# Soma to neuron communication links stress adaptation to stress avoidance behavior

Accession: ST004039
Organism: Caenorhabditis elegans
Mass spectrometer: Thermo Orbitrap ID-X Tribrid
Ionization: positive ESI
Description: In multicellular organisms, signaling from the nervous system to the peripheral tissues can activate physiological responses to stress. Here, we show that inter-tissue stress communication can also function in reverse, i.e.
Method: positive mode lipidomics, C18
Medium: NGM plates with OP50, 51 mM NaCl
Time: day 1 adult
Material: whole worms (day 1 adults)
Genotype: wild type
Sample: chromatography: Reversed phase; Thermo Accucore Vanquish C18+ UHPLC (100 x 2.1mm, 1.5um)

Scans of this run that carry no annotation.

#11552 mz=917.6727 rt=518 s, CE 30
414.336:669 341.614:643 184.074:999 163.347:620 130.592:721 111.601:707 104.232:616

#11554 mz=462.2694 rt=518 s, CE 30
354.135:823 281.663:901 209.848:792 109.463:841 80.156:999 65.418:850

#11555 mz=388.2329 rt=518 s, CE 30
212.178:416 163.755:396 128.818:377 127.567:361 125.526:362 88.112:999 77.593:456 75.634:347 67.515:359 60.695:413

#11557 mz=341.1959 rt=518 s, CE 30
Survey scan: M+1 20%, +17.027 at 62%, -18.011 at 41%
274.300:999 230.680:857 169.257:842 121.436:837 63.105:840

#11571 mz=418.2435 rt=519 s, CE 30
289.247:633 240.855:610 88.112:999 79.021:590

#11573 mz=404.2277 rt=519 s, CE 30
265.042:937 113.010:900 107.878:810 88.112:999 65.014:877

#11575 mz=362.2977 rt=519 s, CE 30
279.200:630 160.249:583 145.858:600 99.044:999 93.492:594

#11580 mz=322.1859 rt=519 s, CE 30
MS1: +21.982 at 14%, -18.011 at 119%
149.185:930 148.991:826 111.288:853 62.826:999 59.913:762

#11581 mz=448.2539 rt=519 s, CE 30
132.475:489 105.929:653 101.118:585 88.112:999 62.646:566 58.775:534 57.437:558

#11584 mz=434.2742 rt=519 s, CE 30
197.634:940 88.112:999

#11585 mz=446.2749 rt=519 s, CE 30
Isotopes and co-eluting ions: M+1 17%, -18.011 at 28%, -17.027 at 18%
400.140:829 379.179:932 246.302:852 246.165:885 237.179:999 155.922:856 139.924:871 109.126:799

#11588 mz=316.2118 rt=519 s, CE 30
316.214:999 253.244:754 215.242:764 84.901:731

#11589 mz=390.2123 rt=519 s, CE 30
206.627:138 149.023:999 74.157:165 71.085:233 70.434:142

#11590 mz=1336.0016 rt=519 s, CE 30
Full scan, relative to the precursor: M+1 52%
1190.754:219 977.930:194 911.523:228 469.095:222 396.844:219 389.830:198 330.311:198 209.792:193 184.074:999 178.851:214

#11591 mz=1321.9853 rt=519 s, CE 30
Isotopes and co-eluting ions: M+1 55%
1287.712:277 389.365:233 249.963:261 184.073:999

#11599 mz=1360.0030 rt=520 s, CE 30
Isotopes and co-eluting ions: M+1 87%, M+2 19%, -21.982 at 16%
1164.388:140 735.232:145 607.875:128 604.258:134 427.730:138 239.091:138 184.073:999 156.101:131

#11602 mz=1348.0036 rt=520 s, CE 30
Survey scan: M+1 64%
376.959:118 324.576:147 194.549:120 184.073:999 164.291:120

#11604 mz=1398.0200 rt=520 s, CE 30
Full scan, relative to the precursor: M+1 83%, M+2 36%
1013.255:372 685.412:306 588.556:363 445.795:323 334.862:366 324.202:330 220.901:343 184.073:999

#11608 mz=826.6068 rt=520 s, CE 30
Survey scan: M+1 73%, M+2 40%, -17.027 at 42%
643.472:91 327.288:30 184.073:999 146.982:59

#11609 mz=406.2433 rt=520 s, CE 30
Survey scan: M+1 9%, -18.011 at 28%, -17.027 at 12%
294.196:944 236.727:852 207.802:942 196.574:999 192.532:902 179.625:865 137.350:774 129.156:887 86.213:956 84.239:887

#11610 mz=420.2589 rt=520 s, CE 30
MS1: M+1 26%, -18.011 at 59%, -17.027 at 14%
417.830:999 346.572:949 346.518:990 126.697:980 101.009:971

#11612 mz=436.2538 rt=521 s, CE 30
413.076:487 274.009:412 157.070:410 149.023:999 53.994:363

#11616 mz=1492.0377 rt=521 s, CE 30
1464.820:54 1032.441:53 294.259:48 184.073:999

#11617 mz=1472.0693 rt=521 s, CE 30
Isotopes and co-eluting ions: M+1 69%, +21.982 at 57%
742.535:40 730.541:40 184.073:999

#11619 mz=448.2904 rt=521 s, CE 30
114.140:514 111.276:435 108.249:484 102.948:392 97.312:419 88.112:999 54.358:440

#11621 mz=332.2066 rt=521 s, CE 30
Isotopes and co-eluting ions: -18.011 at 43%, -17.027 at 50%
308.719:555 169.086:999 149.952:473 77.092:594 62.993:545

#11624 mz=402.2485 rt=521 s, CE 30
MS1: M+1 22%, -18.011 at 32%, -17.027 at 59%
222.541:887 164.981:927 57.531:999

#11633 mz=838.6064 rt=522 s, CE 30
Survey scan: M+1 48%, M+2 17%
780.555:49 184.073:999

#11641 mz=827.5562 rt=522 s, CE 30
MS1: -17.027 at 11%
769.479:142 645.484:499 623.507:91 611.506:353 327.289:209 185.077:69 184.073:999 146.982:417 102.055:130

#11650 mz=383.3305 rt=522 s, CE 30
383.329:999 350.360:259 156.859:227 118.864:270 90.874:253

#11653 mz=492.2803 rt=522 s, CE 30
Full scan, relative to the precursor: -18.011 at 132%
203.063:988 108.898:999 98.929:959 78.078:913 56.950:940

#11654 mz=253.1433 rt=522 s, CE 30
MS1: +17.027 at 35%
237.568:879 186.913:999 74.440:790

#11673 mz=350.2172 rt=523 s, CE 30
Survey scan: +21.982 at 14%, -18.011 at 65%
293.330:999 263.065:961 182.033:933 162.146:919 145.068:844

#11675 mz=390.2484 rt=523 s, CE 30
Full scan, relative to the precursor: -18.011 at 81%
234.211:185 149.023:999 74.039:161 71.085:334

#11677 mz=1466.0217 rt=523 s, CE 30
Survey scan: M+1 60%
858.865:179 184.073:999

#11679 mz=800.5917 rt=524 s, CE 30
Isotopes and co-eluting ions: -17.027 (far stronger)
319.102:241 184.074:999 152.149:266 97.361:289

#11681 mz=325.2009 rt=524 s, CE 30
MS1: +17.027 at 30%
265.127:999 258.952:992 195.891:874 152.262:954 73.693:829 53.542:879

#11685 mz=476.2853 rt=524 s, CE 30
359.835:999 64.969:883 51.392:856

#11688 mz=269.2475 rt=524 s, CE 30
215.971:817 202.820:999 127.244:823 116.453:892

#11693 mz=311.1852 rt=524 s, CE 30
207.192:999 187.874:945 109.101:997 106.107:988 94.113:880

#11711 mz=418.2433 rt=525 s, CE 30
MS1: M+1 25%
412.200:955 203.437:999 188.597:854 109.182:834 98.155:840 81.109:951 76.682:938 58.696:945

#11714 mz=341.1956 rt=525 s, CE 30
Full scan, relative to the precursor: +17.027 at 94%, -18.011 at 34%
242.823:751 219.743:819 186.448:831 140.203:840 92.293:749 55.583:689 53.089:999

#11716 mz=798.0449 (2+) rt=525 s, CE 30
755.462:72 746.393:55 631.472:93 199.833:55 186.077:132 185.076:103 184.073:999

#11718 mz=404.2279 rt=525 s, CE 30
136.668:976 116.092:999 78.135:824 69.404:948 65.589:912 57.765:838 53.822:812

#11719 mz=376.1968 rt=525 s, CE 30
142.578:912 80.714:927 72.784:999

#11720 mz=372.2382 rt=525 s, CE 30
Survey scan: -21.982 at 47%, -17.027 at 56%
235.866:999 129.019:856 121.497:824 117.612:857 81.350:993 73.611:842

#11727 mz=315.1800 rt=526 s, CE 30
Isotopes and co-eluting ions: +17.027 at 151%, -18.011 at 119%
290.418:999 246.374:820 144.540:893 119.000:853 94.841:898 79.809:936 63.546:744 53.072:898

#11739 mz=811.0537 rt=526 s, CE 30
645.487:37 611.501:36 524.308:35 490.333:31 187.081:52 186.078:256 185.077:255 184.073:999 146.981:52 86.096:94

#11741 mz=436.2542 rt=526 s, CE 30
189.261:999 59.965:944

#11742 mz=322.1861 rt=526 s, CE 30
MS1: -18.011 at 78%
238.781:999 166.016:846 138.245:879 71.499:868 68.621:987

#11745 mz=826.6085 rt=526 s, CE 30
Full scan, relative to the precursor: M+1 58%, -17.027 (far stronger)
793.400:87 611.505:122 223.040:60 184.073:999

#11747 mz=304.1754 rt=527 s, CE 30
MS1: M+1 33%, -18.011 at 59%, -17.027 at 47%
103.333:873 95.284:904 90.465:999 69.500:954 56.720:839

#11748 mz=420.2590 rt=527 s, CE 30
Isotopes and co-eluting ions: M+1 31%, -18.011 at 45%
221.805:837 203.755:918 197.321:907 177.568:894 93.709:920 67.340:926 65.823:890 55.124:963 52.470:958 52.281:999

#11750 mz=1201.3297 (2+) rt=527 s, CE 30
287.572:153 184.073:999

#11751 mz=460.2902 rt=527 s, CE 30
159.065:999 83.953:967

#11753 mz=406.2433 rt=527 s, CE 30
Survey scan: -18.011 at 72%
67.043:797 55.043:999

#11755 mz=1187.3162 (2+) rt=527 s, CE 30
870.546:280 791.817:252 630.930:291 466.545:270 252.679:246 241.574:220 184.073:999

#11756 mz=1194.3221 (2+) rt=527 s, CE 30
2001.915:230 1261.067:200 792.559:204 626.993:189 252.592:170 203.209:187 184.073:999 173.836:160 171.073:181

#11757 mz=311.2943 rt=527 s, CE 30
264.321:852 252.035:854 229.844:945 197.143:999 179.149:827 163.100:837 159.878:825 134.088:919 114.863:854 62.072:848

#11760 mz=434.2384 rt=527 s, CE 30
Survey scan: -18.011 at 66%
344.489:852 307.425:935 233.884:999 200.680:986 107.112:874 59.020:957

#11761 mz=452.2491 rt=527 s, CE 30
383.236:888 135.999:999 103.880:880 54.959:854 52.921:902

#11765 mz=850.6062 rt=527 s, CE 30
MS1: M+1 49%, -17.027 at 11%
792.554:53 184.073:999

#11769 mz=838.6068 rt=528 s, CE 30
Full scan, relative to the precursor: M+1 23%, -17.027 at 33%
308.140:94 284.110:123 184.073:999 145.050:114 108.848:111 101.921:97

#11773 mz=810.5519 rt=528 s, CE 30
631.470:31 187.081:48 186.078:261 185.077:341 184.073:999 125.000:43 86.097:58

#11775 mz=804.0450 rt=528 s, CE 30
631.471:41 620.463:60 184.073:999 146.982:78 86.096:79

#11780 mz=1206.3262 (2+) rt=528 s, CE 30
828.840:70 815.548:121 814.532:118 792.554:87 769.451:62 755.466:145 632.478:89 631.473:149 524.315:138 184.073:999

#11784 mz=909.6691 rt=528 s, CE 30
524.312:73 428.467:45 417.381:52 391.829:47 339.938:40 301.018:40 300.016:64 184.073:999 142.050:41

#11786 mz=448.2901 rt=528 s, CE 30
177.667:801 126.763:836 107.125:999 68.023:792 62.983:726 62.371:768

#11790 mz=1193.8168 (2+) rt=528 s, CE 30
2106.968:258 660.689:224 510.362:285 430.713:206 340.354:240 184.073:999 167.531:197

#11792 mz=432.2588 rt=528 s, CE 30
401.888:819 179.178:765 160.251:819 151.469:828 141.600:754 101.964:999 66.195:798

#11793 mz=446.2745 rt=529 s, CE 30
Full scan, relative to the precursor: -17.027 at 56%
381.686:999 238.833:982 129.660:876 83.961:900

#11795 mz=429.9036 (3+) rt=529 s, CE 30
1179.960:999 503.402:939 452.201:818 238.393:895

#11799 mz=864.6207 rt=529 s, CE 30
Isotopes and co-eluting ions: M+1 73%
806.574:83 467.424:77 344.289:53 339.800:53 184.073:999

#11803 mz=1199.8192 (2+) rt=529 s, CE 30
815.542:93 814.534:245 793.554:74 792.560:80 755.468:195 632.475:84 631.472:178 524.316:75 331.338:57 184.073:999

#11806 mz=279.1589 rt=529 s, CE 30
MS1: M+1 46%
237.001:130 149.023:999 55.032:121

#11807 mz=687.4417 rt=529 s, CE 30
266.922:891 230.359:867 189.421:886 169.537:999 77.563:755

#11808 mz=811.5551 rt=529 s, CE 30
524.315:155 490.327:146 186.078:231 185.077:220 184.073:999 181.026:71 181.006:61 146.982:107 86.096:163

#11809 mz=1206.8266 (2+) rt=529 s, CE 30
2402.234:125 646.489:115 632.464:130 631.472:146 591.090:108 576.226:110 524.313:249 490.329:228 194.692:115 184.073:999

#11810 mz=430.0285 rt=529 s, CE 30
393.021:999 320.132:886 219.882:899 112.919:814 84.081:885

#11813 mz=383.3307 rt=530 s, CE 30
383.332:999 232.771:295 131.118:287 104.296:307 99.526:276

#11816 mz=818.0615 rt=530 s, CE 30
184.073:999 86.096:36

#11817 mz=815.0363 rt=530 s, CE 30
756.464:133 755.462:275 632.473:402 631.469:999 610.493:42 609.488:103 325.274:77 184.073:69 146.982:626 86.096:241

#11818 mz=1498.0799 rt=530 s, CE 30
498.763:51 492.879:50 188.582:46 184.073:999

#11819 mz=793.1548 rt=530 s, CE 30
185.076:41 184.073:999 86.096:34

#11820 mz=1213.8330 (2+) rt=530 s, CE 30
906.589:218 239.881:242 230.557:246 184.074:999 182.533:239

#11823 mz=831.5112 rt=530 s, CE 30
185.076:82 184.073:999

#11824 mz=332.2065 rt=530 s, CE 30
206.705:876 203.426:855 128.326:999 100.409:819 76.687:735 67.750:903 58.079:732

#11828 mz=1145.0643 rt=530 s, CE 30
1069.913:758 990.676:999 285.184:849 204.071:808 202.108:846 173.144:676

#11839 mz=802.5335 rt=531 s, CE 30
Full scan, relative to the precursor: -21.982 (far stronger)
619.471:492 184.072:999 146.982:301 86.096:174

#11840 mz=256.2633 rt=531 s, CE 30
256.263:999 97.624:271 88.914:257 68.291:276 67.283:279

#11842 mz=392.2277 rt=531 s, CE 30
150.026:424 149.023:999 102.960:141 83.783:153 70.867:143 61.620:144

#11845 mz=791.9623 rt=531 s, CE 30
184.073:999

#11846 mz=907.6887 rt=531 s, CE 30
300.015:999 184.074:853 131.400:534 111.554:575

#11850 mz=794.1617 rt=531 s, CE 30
185.076:155 184.073:999 86.096:32

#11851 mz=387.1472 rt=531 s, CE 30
199.216:999 191.148:995 112.905:924

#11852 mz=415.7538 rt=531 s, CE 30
341.178:999 239.821:479 119.085:561 83.918:504

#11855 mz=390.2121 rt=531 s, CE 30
325.658:207 323.675:218 312.290:228 149.024:999

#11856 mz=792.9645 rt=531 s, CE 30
185.076:34 184.073:999 86.096:30

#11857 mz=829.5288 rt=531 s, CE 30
646.488:63 184.073:999 146.982:57

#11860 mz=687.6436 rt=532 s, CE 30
623.346:874 128.100:807 127.546:999 92.709:788
